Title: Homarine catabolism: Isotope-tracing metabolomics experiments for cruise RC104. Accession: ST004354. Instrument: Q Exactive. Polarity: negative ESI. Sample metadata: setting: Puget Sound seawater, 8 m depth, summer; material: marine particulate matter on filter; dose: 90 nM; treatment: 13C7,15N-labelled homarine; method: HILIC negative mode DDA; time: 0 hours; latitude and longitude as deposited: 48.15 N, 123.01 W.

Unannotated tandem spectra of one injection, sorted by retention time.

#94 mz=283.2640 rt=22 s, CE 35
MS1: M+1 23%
MZ | 283.2642
Relative intensity | 999

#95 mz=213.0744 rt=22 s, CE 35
MZ | 63.9612 | 64.9690 | 92.0493 | 93.0527 | 141.0005 | 142.0042 | 147.0999 | 149.1156 | 157.0152 | 213.0780
Relative intensity | 94 | 212 | 30 | 32 | 35 | 44 | 67 | 121 | 25 | 999

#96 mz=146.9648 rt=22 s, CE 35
MZ | 61.9871 | 65.0133 | 105.0446 | 106.0397 | 120.0555
Relative intensity | 999 | 27 | 38 | 27 | 21

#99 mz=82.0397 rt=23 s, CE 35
MZ | 64.0180 | 65.0132 | 65.0211 | 65.9973 | 66.0085 | 66.0166 | 66.9580 | 76.0630 | 76.9245 | 82.0398
Relative intensity | 61 | 14 | 18 | 110 | 82 | 33 | 150 | 15 | 16 | 999

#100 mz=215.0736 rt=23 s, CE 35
MZ | 65.9570 | 66.9648 | 93.0527 | 138.0386 | 142.9964 | 143.9998 | 144.0081 | 147.0999 | 149.1156 | 215.0736
Relative intensity | 93 | 211 | 40 | 33 | 28 | 56 | 38 | 83 | 138 | 999

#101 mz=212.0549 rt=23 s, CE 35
MZ | 63.9612 | 64.9691 | 92.0494 | 93.0333 | 134.0271 | 136.0428 | 141.0006 | 146.0966 | 148.1122 | 156.0116
Relative intensity | 439 | 999 | 281 | 39 | 26 | 209 | 395 | 349 | 557 | 179

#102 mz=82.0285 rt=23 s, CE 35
MZ | 64.0181 | 65.9973 | 66.0086 | 66.0166 | 66.9580 | 82.0286
Relative intensity | 51 | 104 | 96 | 29 | 166 | 999

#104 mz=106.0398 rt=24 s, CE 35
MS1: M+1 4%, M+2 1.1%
MZ | 59.9953 | 64.0181 | 65.0133 | 79.0290 | 106.0399
Relative intensity | 27 | 111 | 147 | 7 | 999

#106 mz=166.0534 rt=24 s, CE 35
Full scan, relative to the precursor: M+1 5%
MZ | 79.9562 | 80.9640 | 166.0536
Relative intensity | 468 | 32 | 999

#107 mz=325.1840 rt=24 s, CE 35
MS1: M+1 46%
MZ | 60.9257 | 61.9871 | 79.0281 | 93.9503 | 117.9601 | 149.9156 | 183.0114 | 184.0192 | 212.1068 | 325.1845
Relative intensity | 12 | 25 | 13 | 13 | 12 | 12 | 173 | 35 | 14 | 999

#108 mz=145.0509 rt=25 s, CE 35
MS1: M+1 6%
MZ | 52.0133 | 64.0182 | 65.0134 | 77.0133 | 91.0291 | 100.9251 | 106.9425 | 118.0400 | 141.1223 | 145.0512
Relative intensity | 41 | 71 | 83 | 84 | 46 | 49 | 47 | 999 | 40 | 488

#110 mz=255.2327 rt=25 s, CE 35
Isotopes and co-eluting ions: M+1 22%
MZ | 255.2329
Relative intensity | 999

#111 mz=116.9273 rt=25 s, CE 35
MZ | 73.0282 | 90.0085 | 99.9246 | 116.9274
Relative intensity | 9 | 19 | 208 | 999

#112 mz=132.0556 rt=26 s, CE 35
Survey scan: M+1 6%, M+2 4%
MZ | 50.0024 | 64.0181 | 65.0133 | 67.0290 | 77.0133 | 81.0446 | 91.0290 | 93.0001 | 105.0447 | 132.0557
Relative intensity | 69 | 46 | 180 | 683 | 55 | 221 | 999 | 49 | 373 | 911

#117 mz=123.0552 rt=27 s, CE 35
MZ | 56.9946 | 58.0287 | 59.9841 | 64.0181 | 65.0134 | 81.0446 | 82.0286 | 82.0398 | 96.0444 | 123.0552
Relative intensity | 134 | 144 | 74 | 139 | 77 | 999 | 332 | 72 | 66 | 651

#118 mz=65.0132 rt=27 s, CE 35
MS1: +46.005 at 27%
MZ | 64.0055 | 64.9691 | 65.0133
Relative intensity | 28 | 7 | 999

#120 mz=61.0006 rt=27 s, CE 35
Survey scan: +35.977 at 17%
MZ | 60.9919
Relative intensity | 999

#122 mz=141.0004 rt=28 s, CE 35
MZ | 50.9827 | 63.9613 | 74.9926 | 93.0337 | 141.0007
Relative intensity | 35 | 252 | 999 | 46 | 210

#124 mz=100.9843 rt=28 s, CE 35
MZ | 56.9946 | 58.0286 | 60.9919 | 74.9925 | 78.9218 | 85.0517 | 98.0200
Relative intensity | 659 | 484 | 618 | 999 | 328 | 245 | 269

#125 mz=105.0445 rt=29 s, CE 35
MZ | 59.9953 | 64.0180 | 65.0133 | 69.9174 | 78.0337 | 78.9716 | 79.0032 | 85.9388 | 105.0446
Relative intensity | 34 | 334 | 75 | 17 | 20 | 18 | 18 | 16 | 999

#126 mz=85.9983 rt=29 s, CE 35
MZ | 74.9193 | 85.9984
Relative intensity | 15 | 999

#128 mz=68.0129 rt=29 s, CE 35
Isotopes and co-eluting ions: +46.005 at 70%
MZ | 50.0024 | 65.9973 | 68.0130
Relative intensity | 378 | 30 | 999

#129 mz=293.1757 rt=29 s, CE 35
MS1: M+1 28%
MZ | 61.9871 | 71.0127 | 79.9561 | 96.9587 | 146.9650 | 192.1150 | 220.1465 | 221.1542 | 236.1051 | 293.1776
Relative intensity | 116 | 69 | 39 | 24 | 53 | 46 | 432 | 999 | 857 | 252

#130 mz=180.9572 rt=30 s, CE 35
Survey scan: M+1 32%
MZ | 61.9871 | 69.0899 | 69.0974 | 74.9926 | 78.9577 | 80.9155 | 95.9749 | 140.9646 | 158.9755 | 180.9573
Relative intensity | 30 | 22 | 23 | 999 | 23 | 31 | 28 | 393 | 147 | 27

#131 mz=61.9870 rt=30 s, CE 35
MZ | 61.9871 | 61.9952
Relative intensity | 999 | 192

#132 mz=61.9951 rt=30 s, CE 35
MZ | 61.9871 | 61.9952
Relative intensity | 999 | 194

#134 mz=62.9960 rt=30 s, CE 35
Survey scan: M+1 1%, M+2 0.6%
MZ | 62.9961
Relative intensity | 999

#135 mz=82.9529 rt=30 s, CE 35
MZ | 66.9580 | 82.9529
Relative intensity | 56 | 999

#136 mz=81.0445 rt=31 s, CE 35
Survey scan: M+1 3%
MZ | 64.0180 | 65.0133 | 81.0446
Relative intensity | 50 | 187 | 999

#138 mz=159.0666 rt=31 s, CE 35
MZ | 65.0133 | 78.9176 | 91.0289 | 93.0526 | 106.0399 | 118.0399 | 118.9407 | 119.0476 | 132.0558 | 159.0667
Relative intensity | 697 | 999 | 163 | 172 | 488 | 353 | 243 | 175 | 652 | 839

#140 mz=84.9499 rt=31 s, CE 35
MZ | 68.9551 | 84.9500
Relative intensity | 54 | 999

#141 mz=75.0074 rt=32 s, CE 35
MZ | 53.0957 | 53.7469 | 59.9661 | 63.7749 | 66.1459 | 68.9972 | 69.3458 | 72.3927 | 75.0075
Relative intensity | 32 | 32 | 136 | 37 | 34 | 35 | 31 | 39 | 999

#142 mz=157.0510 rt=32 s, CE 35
MZ | 65.0133 | 74.9926 | 79.9799 | 89.0133 | 90.9701 | 92.0493 | 93.0527 | 115.0290 | 130.0400 | 157.0512
Relative intensity | 248 | 118 | 102 | 107 | 403 | 387 | 999 | 175 | 687 | 524

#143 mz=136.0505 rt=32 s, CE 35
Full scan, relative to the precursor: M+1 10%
MZ | 63.9613 | 65.0133 | 65.9973 | 67.0290 | 94.0397 | 95.0238 | 96.0317 | 106.0400 | 118.0398 | 136.0506
Relative intensity | 148 | 167 | 170 | 225 | 143 | 314 | 354 | 156 | 398 | 999

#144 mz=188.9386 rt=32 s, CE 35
MZ | 56.9946 | 59.9841 | 65.0133 | 82.0398 | 82.9529 | 106.0399 | 147.0666 | 162.0666 | 162.9590 | 188.9387
Relative intensity | 956 | 168 | 50 | 37 | 322 | 90 | 104 | 40 | 44 | 999

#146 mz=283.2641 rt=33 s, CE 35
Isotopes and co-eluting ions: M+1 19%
MZ | 283.2642
Relative intensity | 999

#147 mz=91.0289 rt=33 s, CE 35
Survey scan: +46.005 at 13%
MZ | 50.0024 | 59.0127 | 59.9661 | 64.0054 | 64.0180 | 65.0133 | 74.9895 | 75.9249 | 75.9609 | 91.0289
Relative intensity | 214 | 7 | 12 | 13 | 55 | 19 | 83 | 6 | 9 | 999

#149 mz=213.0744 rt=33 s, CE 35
MZ | 63.9613 | 64.9691 | 92.0494 | 93.0528 | 136.0429 | 141.0006 | 142.0043 | 147.0999 | 149.1156 | 213.0782
Relative intensity | 97 | 205 | 31 | 32 | 31 | 40 | 41 | 67 | 126 | 999

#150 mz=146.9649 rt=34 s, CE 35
MZ | 61.9871 | 65.0133 | 82.0398 | 105.0448 | 106.0398 | 119.0241 | 120.0556
Relative intensity | 999 | 28 | 24 | 60 | 33 | 21 | 27

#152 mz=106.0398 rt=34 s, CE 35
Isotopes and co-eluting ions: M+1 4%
MZ | 59.9953 | 64.0181 | 65.0133 | 79.0289 | 106.0399
Relative intensity | 22 | 111 | 145 | 6 | 999

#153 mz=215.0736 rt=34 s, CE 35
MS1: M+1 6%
MZ | 65.9570 | 66.9648 | 92.0495 | 93.0527 | 142.9964 | 143.9997 | 144.0081 | 147.0999 | 149.1156 | 215.0736
Relative intensity | 102 | 220 | 28 | 39 | 36 | 49 | 42 | 84 | 125 | 999

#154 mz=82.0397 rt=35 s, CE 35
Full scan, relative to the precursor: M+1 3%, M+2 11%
MZ | 63.9273 | 64.0181 | 65.0134 | 65.9973 | 66.0085 | 66.0166 | 66.9580 | 82.0398
Relative intensity | 18 | 60 | 20 | 117 | 105 | 39 | 221 | 999

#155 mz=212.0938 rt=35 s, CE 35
MZ | 63.9612 | 64.9691 | 91.9799 | 92.0494 | 93.0332 | 136.0428 | 141.0006 | 146.0966 | 148.1122 | 156.0116
Relative intensity | 489 | 999 | 26 | 281 | 35 | 222 | 412 | 383 | 594 | 193

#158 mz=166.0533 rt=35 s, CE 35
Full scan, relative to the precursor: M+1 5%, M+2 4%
MZ | 79.9561 | 80.9639 | 166.0535
Relative intensity | 503 | 40 | 999

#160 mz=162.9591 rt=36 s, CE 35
MZ | 56.9946 | 61.9871 | 82.0399 | 95.0602 | 120.0555 | 121.0509 | 122.9664 | 136.0506 | 140.9772 | 162.9594
Relative intensity | 999 | 80 | 167 | 74 | 77 | 706 | 411 | 151 | 262 | 98

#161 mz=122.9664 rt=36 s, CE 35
MZ | 56.9946 | 58.0286 | 59.9841 | 64.0181 | 65.0134 | 79.0290 | 81.0446 | 82.0286 | 82.9529 | 96.0442
Relative intensity | 263 | 163 | 88 | 126 | 86 | 88 | 999 | 328 | 72 | 101

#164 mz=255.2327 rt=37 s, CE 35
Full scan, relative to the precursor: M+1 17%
MZ | 255.2328
Relative intensity | 999

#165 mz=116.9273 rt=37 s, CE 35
MZ | 73.0283 | 90.0085 | 99.9245 | 116.9274
Relative intensity | 8 | 18 | 213 | 999

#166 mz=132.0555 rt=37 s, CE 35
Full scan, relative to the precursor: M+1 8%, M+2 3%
MZ | 50.0025 | 64.0180 | 65.0133 | 67.0290 | 77.0132 | 81.0445 | 91.0289 | 93.0001 | 105.0447 | 132.0557
Relative intensity | 33 | 85 | 160 | 700 | 39 | 176 | 999 | 59 | 315 | 860

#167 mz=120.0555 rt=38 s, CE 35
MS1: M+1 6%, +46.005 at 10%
MZ | 61.0617 | 61.9871 | 65.0133 | 65.9973 | 79.0288 | 86.9690 | 93.0446 | 120.0556
Relative intensity | 7 | 24 | 31 | 12 | 43 | 7 | 11 | 999

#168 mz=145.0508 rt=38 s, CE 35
MZ | 64.0180 | 65.0134 | 77.0133 | 79.9475 | 105.0320 | 116.9445 | 118.0399 | 145.0511
Relative intensity | 56 | 74 | 62 | 39 | 48 | 41 | 999 | 411

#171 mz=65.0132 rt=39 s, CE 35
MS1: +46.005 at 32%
MZ | 64.0055 | 64.9691 | 65.0133
Relative intensity | 23 | 9 | 999

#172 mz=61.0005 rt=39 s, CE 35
MZ | 60.9919
Relative intensity | 999

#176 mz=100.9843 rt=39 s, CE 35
MZ | 56.9946 | 58.0285 | 60.9919 | 61.9870 | 74.9926 | 83.9382 | 84.9500 | 85.0567
Relative intensity | 999 | 227 | 551 | 207 | 662 | 188 | 348 | 191

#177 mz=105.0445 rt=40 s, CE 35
MZ | 51.9932 | 64.0181 | 65.0133 | 78.0339 | 79.9939 | 83.9932 | 105.0447
Relative intensity | 19 | 287 | 62 | 26 | 18 | 23 | 999

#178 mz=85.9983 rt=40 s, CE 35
MZ | 50.2952 | 52.5829 | 58.3353 | 59.2422 | 72.3153 | 84.3271 | 85.9984
Relative intensity | 17 | 16 | 19 | 16 | 17 | 20 | 999

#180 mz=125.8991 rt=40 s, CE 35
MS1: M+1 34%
MZ | 50.5721 | 54.5392 | 61.3612 | 64.4646 | 72.3632 | 86.6156 | 101.6068 | 106.5160 | 125.8987
Relative intensity | 29 | 29 | 31 | 26 | 27 | 25 | 29 | 29 | 999

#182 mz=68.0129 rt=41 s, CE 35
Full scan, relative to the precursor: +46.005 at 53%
MZ | 50.0024 | 65.9973 | 68.0130
Relative intensity | 390 | 27 | 999

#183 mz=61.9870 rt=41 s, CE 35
MZ | 61.9871 | 61.9951
Relative intensity | 999 | 203

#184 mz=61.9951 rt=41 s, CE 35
MZ | 61.9871 | 61.9951
Relative intensity | 999 | 202

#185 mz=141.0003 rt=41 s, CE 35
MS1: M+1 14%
MZ | 52.9741 | 63.9386 | 63.9612 | 74.9926 | 75.9130 | 99.0552 | 114.0089 | 118.0230 | 125.9318 | 141.0005
Relative intensity | 40 | 45 | 314 | 999 | 40 | 42 | 41 | 49 | 41 | 230

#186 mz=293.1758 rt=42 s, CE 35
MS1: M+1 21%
MZ | 61.9872 | 71.0126 | 79.9560 | 146.9649 | 192.1144 | 193.1589 | 220.1464 | 221.1543 | 236.1051 | 293.1779
Relative intensity | 99 | 59 | 33 | 50 | 43 | 24 | 439 | 999 | 771 | 229

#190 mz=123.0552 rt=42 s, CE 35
MZ | 56.9946 | 58.0286 | 59.9841 | 64.0181 | 65.0133 | 81.0446 | 82.0286 | 82.9529 | 96.0442 | 123.0553
Relative intensity | 166 | 157 | 110 | 127 | 101 | 999 | 290 | 70 | 92 | 555

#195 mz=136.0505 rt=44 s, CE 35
MZ | 63.9613 | 65.0133 | 65.9974 | 67.0289 | 79.0793 | 96.0316 | 106.0402 | 114.9593 | 118.0401 | 136.0507
Relative intensity | 229 | 295 | 232 | 332 | 255 | 326 | 250 | 233 | 717 | 999

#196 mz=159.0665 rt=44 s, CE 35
MZ | 65.0133 | 78.9177 | 90.0086 | 91.0289 | 106.0399 | 118.0398 | 118.9409 | 119.0479 | 132.0557 | 159.0667
Relative intensity | 436 | 999 | 129 | 133 | 353 | 308 | 324 | 133 | 491 | 777

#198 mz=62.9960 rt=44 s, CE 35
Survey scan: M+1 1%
MZ | 62.9961
Relative intensity | 999

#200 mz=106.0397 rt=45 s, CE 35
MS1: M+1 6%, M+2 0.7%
MZ | 59.9953 | 64.0180 | 65.0133 | 106.0398
Relative intensity | 15 | 109 | 139 | 999

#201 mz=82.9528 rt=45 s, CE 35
MZ | 66.9580 | 82.9529
Relative intensity | 57 | 999

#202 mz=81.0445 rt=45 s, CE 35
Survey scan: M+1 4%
MZ | 64.0180 | 65.0133 | 81.0446
Relative intensity | 47 | 201 | 999

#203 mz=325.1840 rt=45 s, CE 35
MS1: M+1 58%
MZ | 61.9870 | 65.0934 | 78.0272 | 177.8031 | 183.0113 | 184.0190 | 222.8075 | 222.8185 | 291.8034 | 325.1843
Relative intensity | 14 | 13 | 13 | 13 | 177 | 30 | 17 | 25 | 12 | 999

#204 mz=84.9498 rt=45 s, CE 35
MZ | 68.9551 | 84.9500
Relative intensity | 53 | 999

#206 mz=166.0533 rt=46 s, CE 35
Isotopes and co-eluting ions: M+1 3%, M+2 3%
MZ | 79.9561 | 80.9639 | 166.0535
Relative intensity | 491 | 36 | 999

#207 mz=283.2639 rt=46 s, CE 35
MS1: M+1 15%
MZ | 283.2641
Relative intensity | 999

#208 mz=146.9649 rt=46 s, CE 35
MZ | 61.9871 | 65.0133 | 105.0446 | 106.0398 | 120.0555
Relative intensity | 999 | 23 | 45 | 23 | 27

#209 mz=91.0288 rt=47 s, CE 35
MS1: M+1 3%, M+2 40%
MZ | 50.0024 | 59.9661 | 64.0056 | 64.0180 | 65.0133 | 74.9896 | 75.9610 | 82.9430 | 91.0290
Relative intensity | 261 | 14 | 11 | 54 | 32 | 96 | 19 | 7 | 999

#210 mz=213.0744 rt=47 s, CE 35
MZ | 63.9612 | 64.9691 | 92.0494 | 93.0527 | 136.0427 | 141.0006 | 142.0042 | 147.0999 | 149.1156 | 213.0781
Relative intensity | 99 | 205 | 32 | 32 | 24 | 34 | 45 | 73 | 114 | 999

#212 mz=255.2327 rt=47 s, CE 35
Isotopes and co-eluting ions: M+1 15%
MZ | 255.2329
Relative intensity | 999

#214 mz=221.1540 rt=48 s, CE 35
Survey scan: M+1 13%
MZ | 56.9946 | 59.9841 | 61.0776 | 72.9684 | 74.9925 | 121.0283 | 124.9295 | 164.0832 | 207.1384 | 221.1543
Relative intensity | 23 | 7 | 6 | 10 | 7 | 8 | 7 | 9 | 15 | 999

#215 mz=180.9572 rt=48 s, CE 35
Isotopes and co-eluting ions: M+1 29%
MZ | 61.9872 | 74.9926 | 80.9154 | 82.9528 | 95.9749 | 112.1408 | 127.1584 | 140.9646 | 158.9755 | 180.9575
Relative intensity | 30 | 999 | 30 | 38 | 44 | 25 | 24 | 479 | 120 | 49

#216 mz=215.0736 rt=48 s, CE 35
MZ | 65.9570 | 66.9648 | 93.0527 | 138.0385 | 142.9965 | 143.9998 | 144.0081 | 147.0998 | 149.1155 | 215.0736
Relative intensity | 123 | 229 | 34 | 29 | 40 | 62 | 52 | 80 | 133 | 999

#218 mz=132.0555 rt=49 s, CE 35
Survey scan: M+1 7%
MZ | 50.0024 | 64.0180 | 65.0133 | 67.0289 | 77.0132 | 81.0445 | 91.0289 | 93.0000 | 105.0446 | 132.0556
Relative intensity | 61 | 88 | 149 | 654 | 86 | 207 | 999 | 66 | 335 | 967

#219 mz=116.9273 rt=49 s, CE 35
MZ | 73.0283 | 90.0086 | 99.9246 | 116.9274
Relative intensity | 9 | 20 | 194 | 999

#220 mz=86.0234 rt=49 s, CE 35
MZ | 53.7589 | 64.2892 | 66.3788 | 66.3921 | 66.3941 | 72.2995 | 73.3776 | 75.5392 | 86.0235
Relative intensity | 82 | 81 | 91 | 72 | 80 | 82 | 70 | 85 | 999

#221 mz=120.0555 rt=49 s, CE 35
MZ | 57.0115 | 61.9872 | 65.0133 | 65.9972 | 79.0289 | 81.9038 | 90.8893 | 105.0321 | 106.0455 | 120.0556
Relative intensity | 10 | 23 | 38 | 21 | 46 | 11 | 12 | 20 | 12 | 999

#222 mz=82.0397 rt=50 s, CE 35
MZ | 64.0181 | 65.0133 | 65.9973 | 66.0085 | 66.9580 | 82.0398
Relative intensity | 64 | 23 | 113 | 119 | 110 | 999

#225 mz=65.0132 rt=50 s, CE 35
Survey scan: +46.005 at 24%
MZ | 64.0055 | 64.9691 | 65.0133
Relative intensity | 25 | 11 | 999

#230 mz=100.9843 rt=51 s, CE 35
MZ | 56.9946 | 58.0286 | 60.9919 | 66.9534 | 69.8920 | 72.9474 | 74.9926 | 84.9501
Relative intensity | 999 | 294 | 328 | 198 | 181 | 177 | 605 | 208

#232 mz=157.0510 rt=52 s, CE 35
MZ | 65.0132 | 74.9926 | 78.9720 | 79.9798 | 90.9701 | 92.0493 | 93.0527 | 115.0290 | 130.0399 | 157.0511
Relative intensity | 177 | 141 | 90 | 85 | 425 | 353 | 999 | 126 | 582 | 434

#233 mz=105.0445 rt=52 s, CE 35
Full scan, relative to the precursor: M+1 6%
MZ | 59.9952 | 60.9167 | 64.0180 | 65.0133 | 69.0827 | 78.0338 | 105.0446
Relative intensity | 29 | 23 | 340 | 91 | 20 | 37 | 999

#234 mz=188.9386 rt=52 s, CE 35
MZ | 56.9946 | 59.9841 | 65.0133 | 82.0399 | 82.9530 | 106.0398 | 120.0558 | 147.0670 | 162.9594 | 188.9388
Relative intensity | 941 | 167 | 36 | 39 | 219 | 64 | 34 | 71 | 35 | 999

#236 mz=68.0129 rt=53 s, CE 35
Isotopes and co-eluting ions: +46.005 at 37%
MZ | 50.0024 | 55.9574 | 65.9973 | 68.0129
Relative intensity | 366 | 8 | 26 | 999

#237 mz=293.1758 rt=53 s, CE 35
MZ | 61.9871 | 71.0126 | 96.9590 | 146.9652 | 192.1154 | 218.0947 | 220.1465 | 221.1543 | 236.1051 | 293.1781
Relative intensity | 97 | 73 | 26 | 41 | 45 | 40 | 457 | 999 | 819 | 257

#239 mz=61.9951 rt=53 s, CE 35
MZ | 61.9871 | 61.9951
Relative intensity | 999 | 215

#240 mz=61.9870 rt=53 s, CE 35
MZ | 61.9871 | 61.9951
Relative intensity | 999 | 185

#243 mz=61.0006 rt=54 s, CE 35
MZ | 60.9919
Relative intensity | 999

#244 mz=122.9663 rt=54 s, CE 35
MZ | 56.9946 | 58.0286 | 59.9840 | 64.0181 | 65.0133 | 81.0446 | 82.0286 | 82.9528 | 96.0443 | 119.9636
Relative intensity | 322 | 166 | 95 | 158 | 71 | 999 | 325 | 64 | 99 | 58

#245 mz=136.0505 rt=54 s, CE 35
MZ | 63.9612 | 65.0133 | 65.9973 | 67.0289 | 94.0398 | 96.0316 | 106.0397 | 109.0393 | 118.0399 | 136.0504
Relative intensity | 223 | 466 | 328 | 224 | 203 | 243 | 259 | 231 | 421 | 999

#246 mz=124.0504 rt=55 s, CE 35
MZ | 61.9871 | 62.9746 | 65.0132 | 82.0286 | 82.0398 | 87.0706 | 115.0445 | 121.9491 | 124.0505
Relative intensity | 270 | 146 | 165 | 434 | 999 | 145 | 159 | 163 | 686

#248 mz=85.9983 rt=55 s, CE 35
MZ | 69.8963 | 73.0764 | 85.9984
Relative intensity | 26 | 24 | 999

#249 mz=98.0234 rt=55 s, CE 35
MZ | 62.0761 | 78.8704 | 98.0236
Relative intensity | 41 | 39 | 999

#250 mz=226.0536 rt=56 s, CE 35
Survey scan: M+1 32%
MZ | 57.0334 | 61.9871 | 63.9611 | 92.0494 | 141.0006 | 156.0115 | 185.8605 | 203.0222 | 226.0540
Relative intensity | 921 | 292 | 45 | 72 | 317 | 999 | 38 | 33 | 587

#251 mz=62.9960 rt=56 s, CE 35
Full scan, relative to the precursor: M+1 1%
MZ | 62.9961
Relative intensity | 999

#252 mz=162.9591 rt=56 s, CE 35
MZ | 56.9946 | 61.9871 | 65.0133 | 82.0399 | 121.0396 | 121.0508 | 122.9664 | 136.0506 | 140.9771 | 162.9594
Relative intensity | 999 | 59 | 35 | 101 | 52 | 396 | 382 | 95 | 290 | 76

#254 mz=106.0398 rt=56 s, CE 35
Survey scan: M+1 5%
MZ | 59.9953 | 64.0181 | 65.0133 | 69.8831 | 79.0289 | 106.0399
Relative intensity | 12 | 114 | 145 | 5 | 8 | 999

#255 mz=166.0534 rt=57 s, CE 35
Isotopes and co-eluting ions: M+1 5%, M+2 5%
MZ | 79.9561 | 80.9640 | 166.0535
Relative intensity | 472 | 36 | 999

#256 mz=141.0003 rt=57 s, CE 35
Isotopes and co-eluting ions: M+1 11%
MZ | 57.0031 | 63.9612 | 65.0491 | 74.9926 | 90.1113 | 94.1108 | 114.0085 | 141.0007
Relative intensity | 36 | 312 | 41 | 999 | 40 | 34 | 49 | 198

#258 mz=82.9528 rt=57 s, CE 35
MZ | 66.9580 | 82.9529
Relative intensity | 56 | 999

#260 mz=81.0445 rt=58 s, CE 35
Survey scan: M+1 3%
MZ | 64.0181 | 65.0133 | 81.0446
Relative intensity | 51 | 192 | 999

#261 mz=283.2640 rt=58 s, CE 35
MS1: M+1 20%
MZ | 218.8240 | 283.2641
Relative intensity | 7 | 999

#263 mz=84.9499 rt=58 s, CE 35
MZ | 68.9550 | 84.9499
Relative intensity | 52 | 999

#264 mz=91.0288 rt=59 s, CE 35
MZ | 50.0024 | 59.9661 | 63.9023 | 64.0181 | 65.0133 | 74.9895 | 75.9609 | 91.0289
Relative intensity | 221 | 19 | 8 | 49 | 26 | 116 | 26 | 999

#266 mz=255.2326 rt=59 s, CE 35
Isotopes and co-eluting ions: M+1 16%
MZ | 255.2327
Relative intensity | 999

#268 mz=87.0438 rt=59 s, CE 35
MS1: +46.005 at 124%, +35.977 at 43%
MZ | 73.0230 | 87.0439
Relative intensity | 43 | 999

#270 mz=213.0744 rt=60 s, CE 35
MZ | 63.9612 | 64.9690 | 92.0493 | 93.0527 | 136.0428 | 141.0006 | 142.0042 | 147.0999 | 149.1156 | 213.0780
Relative intensity | 92 | 189 | 27 | 32 | 26 | 32 | 41 | 75 | 110 | 999

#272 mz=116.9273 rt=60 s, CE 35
MZ | 60.9918 | 73.0283 | 90.0085 | 99.9246 | 116.9274
Relative intensity | 6 | 7 | 24 | 195 | 999

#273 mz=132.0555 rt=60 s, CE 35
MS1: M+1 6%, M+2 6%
MZ | 64.0180 | 65.0133 | 67.0289 | 77.0133 | 79.0704 | 81.0445 | 91.0289 | 93.0000 | 105.0446 | 132.0556
Relative intensity | 59 | 161 | 534 | 65 | 35 | 198 | 999 | 94 | 276 | 808

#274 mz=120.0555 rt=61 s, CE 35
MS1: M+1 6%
MZ | 59.0404 | 61.9871 | 62.9078 | 79.0289 | 86.0240 | 102.9838 | 120.0556
Relative intensity | 15 | 62 | 16 | 40 | 15 | 18 | 999

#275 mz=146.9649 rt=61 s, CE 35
MZ | 61.9871
Relative intensity | 999
